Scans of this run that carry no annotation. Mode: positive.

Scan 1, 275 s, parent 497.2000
441.1341 : 999; 440.1318 : 942; 497.1965 : 864; 195.0419 : 693; 370.1864 : 606; 371.1887 : 542; 314.1236 : 342; 196.0453 : 318; 181.0261 : 299; 315.1259 : 217; 197.0464 : 211; 369.1826 : 206; 313.1198 : 194; 439.1287 : 182; 284.1130 : 108; 127.0155 : 103; 182.0299 : 92; 179.0470 : 88; 165.0315 : 81; 283.1099 : 74; 183.0300 : 52; 209.0576 : 51

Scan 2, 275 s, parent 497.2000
440.1471 : 999; 441.0783 : 440; 439.1917 : 237; 370.1789 : 106; 194.9932 : 30

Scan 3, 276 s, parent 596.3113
495.1648 : 999; 579.2281 : 191; 578.3712 : 167; 587.8040 : 121; 509.2465 : 104; 441.2822 : 82; 503.1744 : 82; 511.3856 : 76; 538.3865 : 75; 493.9459 : 65; 540.2023 : 60; 469.5614 : 59; 471.6509 : 53; 481.9868 : 51; 534.8724 : 51; 577.5814 : 48; 539.3285 : 47; 584.6904 : 39; 533.1403 : 39; 537.2421 : 38; 465.0458 : 38; 561.1214 : 33

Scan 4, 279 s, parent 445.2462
271.3237 : 999; 427.3059 : 793; 429.1153 : 739; 436.7907 : 476; 385.1823 : 385; 428.1605 : 375; 409.3397 : 343; 426.4603 : 252; 399.4018 : 251; 386.3007 : 216; 371.1642 : 189; 357.4051 : 173; 253.1934 : 163; 305.3002 : 145; 333.1953 : 139; 369.2766 : 118; 400.2601 : 104; 363.2187 : 101; 311.1766 : 100; 382.2883 : 89; 381.3454 : 86; 261.0960 : 83

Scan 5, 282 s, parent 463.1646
406.9895 : 999; 274.9789 : 187; 350.9263 : 92; 343.1584 : 37; 365.0527 : 35; 252.9838 : 35; 188.9794 : 33

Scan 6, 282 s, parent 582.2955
495.1909 : 999; 439.1281 : 715; 523.2430 : 365; 195.0417 : 333; 369.1821 : 205; 104.1069 : 110; 313.1192 : 54; 165.0313 : 46; 399.2502 : 45

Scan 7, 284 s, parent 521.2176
502.5120 : 999; 503.3176 : 767; 504.2357 : 402; 264.2865 : 159; 512.6743 : 98; 463.3026 : 84; 401.2430 : 81; 280.1685 : 66; 433.2704 : 60; 438.9961 : 60; 461.1782 : 57; 485.2112 : 56; 349.1183 : 41; 427.2334 : 38; 282.2886 : 37; 452.2361 : 36; 253.2719 : 33; 134.0419 : 32; 323.2894 : 32

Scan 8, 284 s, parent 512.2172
184.0734 : 999; 104.1068 : 422; 494.3248 : 113; 164.9294 : 61

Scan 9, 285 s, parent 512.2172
495.2096 : 999; 494.3066 : 958; 184.0186 : 410; 493.5576 : 57; 454.4239 : 56; 503.4786 : 45; 453.1513 : 45; 477.3240 : 37; 427.0737 : 37; 407.2720 : 36; 327.2106 : 34; 476.2782 : 34; 452.3475 : 33

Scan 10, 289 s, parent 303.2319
285.2337 : 999; 267.2201 : 479; 201.1180 : 149; 257.1727 : 102; 183.0559 : 76; 243.2208 : 72; 247.1691 : 64; 187.0733 : 60; 175.1859 : 59; 233.1318 : 55; 189.1364 : 50; 203.1329 : 49; 215.0996 : 46; 219.2023 : 41; 197.1224 : 40; 205.1870 : 40; 169.0460 : 35; 161.1280 : 32; 149.1292 : 32; 221.1407 : 31

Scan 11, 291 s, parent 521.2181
502.5659 : 999; 503.3503 : 674; 504.3578 : 610; 264.3133 : 305; 461.1619 : 183; 299.2405 : 118; 512.7046 : 107; 463.0751 : 106; 448.1198 : 86; 265.2982 : 82; 435.3893 : 75; 376.9926 : 65; 415.3772 : 62; 359.2015 : 56; 401.1526 : 56; 357.1407 : 55; 489.0905 : 49; 477.1653 : 45; 433.2401 : 41; 399.1735 : 38; 484.9773 : 36; 447.2438 : 34

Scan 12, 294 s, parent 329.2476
311.2713 : 999; 293.2304 : 249; 201.0950 : 167; 283.2458 : 136; 215.1494 : 121; 269.2176 : 118; 187.1725 : 115; 117.0107 : 110; 268.3156 : 105; 213.1548 : 100; 159.1837 : 96; 259.2228 : 92; 173.1917 : 92; 227.1969 : 87; 273.2626 : 83; 245.1796 : 75; 229.2365 : 66; 255.2639 : 61; 209.1254 : 59; 247.1304 : 52; 241.2059 : 50; 145.0398 : 43

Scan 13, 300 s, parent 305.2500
287.2656 : 999; 235.1465 : 743; 177.1326 : 736; 163.1270 : 694; 221.1316 : 621; 249.1633 : 620; 269.2575 : 585; 191.1200 : 419; 135.0385 : 384; 223.1340 : 344; 121.0622 : 325; 149.0698 : 324; 207.1702 : 293; 189.1565 : 237; 209.1409 : 230; 259.2260 : 199; 263.2789 : 192; 203.0706 : 186; 195.1246 : 178; 123.0797 : 138; 175.0938 : 125; 95.0773 : 124

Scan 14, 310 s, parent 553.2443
495.1274 : 999; 492.9098 : 277; 535.2924 : 220; 543.9586 : 90; 455.0884 : 82; 467.9937 : 82; 494.1143 : 47; 392.9827 : 37; 464.9644 : 36; 433.2455 : 35; 534.2609 : 33; 377.3158 : 33; 365.2874 : 30

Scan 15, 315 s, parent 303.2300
285.1805 : 999; 267.1774 : 546; 257.2508 : 230; 201.0382 : 137; 243.1457 : 134; 233.1558 : 106; 183.0859 : 104; 189.1374 : 80; 187.0885 : 77; 175.1546 : 68; 219.0952 : 64; 203.1705 : 60; 247.2129 : 57; 215.1241 : 54; 169.0490 : 52; 197.1836 : 51; 239.1494 : 49; 173.0343 : 48; 221.0803 : 43; 163.0028 : 36; 261.1345 : 35; 237.1746 : 35

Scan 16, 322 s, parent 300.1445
282.2032 : 999; 283.1440 : 752; 265.1551 : 164; 240.0761 : 155; 258.1217 : 129; 255.2845 : 113; 254.2015 : 106; 258.9220 : 93; 272.2219 : 76; 268.2585 : 67; 213.1229 : 66; 274.0967 : 61; 212.2611 : 61; 100.0341 : 61; 250.0841 : 60; 263.9513 : 58; 237.2219 : 57; 136.0379 : 57; 139.1072 : 44; 113.0666 : 42; 211.1171 : 39; 158.0976 : 38

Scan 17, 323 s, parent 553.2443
495.2842 : 999; 493.1351 : 575; 535.2972 : 464; 541.2121 : 149; 460.7164 : 146; 442.7990 : 136; 521.5471 : 128; 509.2008 : 126; 462.9239 : 100; 544.9716 : 96; 468.2526 : 91; 294.2640 : 90; 496.6839 : 89; 465.4381 : 60; 536.3547 : 59; 497.4058 : 57; 520.3688 : 56; 467.2089 : 53; 241.1411 : 52; 482.2521 : 50; 469.2946 : 49; 195.0339 : 47

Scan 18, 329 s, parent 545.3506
527.2443 : 999; 485.0681 : 597; 487.2375 : 459; 528.2557 : 396; 526.2189 : 289; 184.0634 : 276; 459.9993 : 275; 387.1716 : 221; 485.9997 : 205; 484.2566 : 176; 457.1690 : 160; 447.1146 : 148; 509.0559 : 142; 471.2398 : 109; 454.9236 : 99; 501.1006 : 95; 382.9590 : 90; 481.3979 : 89; 491.5944 : 87; 408.9388 : 86; 519.0031 : 86; 371.2911 : 85

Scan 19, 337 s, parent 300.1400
283.2128 : 999; 282.1866 : 622; 240.1444 : 244; 199.0417 : 235; 241.1240 : 116; 290.6882 : 65; 215.0875 : 59; 256.2622 : 56; 242.1686 : 54; 100.0871 : 53; 230.2234 : 51; 254.2551 : 51; 106.1374 : 50; 258.8998 : 49; 226.1660 : 45; 193.1382 : 45; 255.2403 : 44; 210.1767 : 42; 153.9021 : 39; 200.0726 : 34; 244.1384 : 33; 159.0957 : 31

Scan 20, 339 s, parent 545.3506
527.3209 : 999; 526.2934 : 877; 184.0560 : 549; 485.0514 : 525; 185.9920 : 218; 509.1849 : 216; 185.1157 : 211; 457.3158 : 200; 487.1608 : 189; 486.0883 : 166; 460.0583 : 129; 500.9203 : 91; 503.5692 : 91; 237.1561 : 87; 528.3171 : 80; 445.2289 : 75; 235.1866 : 71; 415.2953 : 68; 137.0561 : 62; 510.5581 : 61; 479.1736 : 60; 513.3035 : 57

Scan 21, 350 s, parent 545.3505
184.0735 : 999; 186.0779 : 419; 104.1069 : 382; 185.0773 : 379; 105.1100 : 142; 526.3169 : 90; 527.3241 : 62; 326.9888 : 59; 522.1113 : 47; 528.3845 : 46; 491.6540 : 46; 291.7209 : 42; 405.0602 : 42; 416.4367 : 42; 333.0154 : 40; 293.6829 : 38; 125.9145 : 37

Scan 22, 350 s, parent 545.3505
526.3030 : 999; 527.2905 : 561; 183.9921 : 265; 185.0176 : 173; 186.0477 : 68; 485.0952 : 65; 487.4544 : 56; 525.3657 : 50; 528.2397 : 33

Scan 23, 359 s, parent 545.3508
184.0735 : 999; 104.1069 : 542; 186.0778 : 458; 185.0774 : 393; 105.1102 : 223; 527.3187 : 101; 526.3195 : 95; 187.0811 : 55; 106.1107 : 35

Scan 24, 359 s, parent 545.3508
526.2644 : 999; 527.3369 : 389; 184.0499 : 173; 185.1189 : 112; 185.9997 : 56; 525.5514 : 50; 524.3074 : 39

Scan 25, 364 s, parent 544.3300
526.2631 : 999; 525.2644 : 377; 183.9955 : 274; 185.0029 : 91; 186.0345 : 50; 483.1175 : 37

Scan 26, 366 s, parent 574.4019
375.1718 : 999; 431.2360 : 700; 487.2973 : 200; 104.1070 : 107; 184.0742 : 92; 518.7621 : 47; 554.1661 : 43; 464.0104 : 42; 243.1523 : 39; 409.8946 : 38; 136.1506 : 37; 410.7948 : 36; 299.7400 : 35; 209.0504 : 34

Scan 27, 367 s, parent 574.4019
487.2082 : 999; 431.2724 : 396; 556.2841 : 280; 542.3637 : 260; 516.3046 : 111; 481.1964 : 84; 557.3583 : 70; 515.4119 : 54; 318.2100 : 44; 523.2914 : 43; 514.0559 : 42; 562.0916 : 41; 565.7073 : 40; 481.8547 : 40; 539.3496 : 36; 306.7065 : 35; 541.4495 : 32

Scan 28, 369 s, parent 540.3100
481.2325 : 999; 104.1068 : 423; 540.3064 : 142; 146.9817 : 56

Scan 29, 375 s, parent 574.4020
375.1723 : 999; 431.2351 : 718; 487.2976 : 190; 104.1070 : 75; 457.2313 : 57; 184.0767 : 48; 164.8769 : 40; 246.8855 : 40; 477.3209 : 38; 501.2221 : 36; 252.9969 : 35; 183.9833 : 33; 126.1111 : 32; 427.7413 : 30

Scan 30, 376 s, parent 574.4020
487.2515 : 999; 431.2057 : 296; 565.0841 : 135; 516.4152 : 85; 542.4600 : 80; 556.3710 : 62; 375.3139 : 55; 566.1107 : 44; 557.3643 : 32; 481.2001 : 32; 514.1245 : 30

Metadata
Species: Homo sapiens
Mass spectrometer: LTQ Velos ETD
Clinical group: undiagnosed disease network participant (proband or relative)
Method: LC-MS/MS lipidomics positive mode
Material: blood plasma
Study: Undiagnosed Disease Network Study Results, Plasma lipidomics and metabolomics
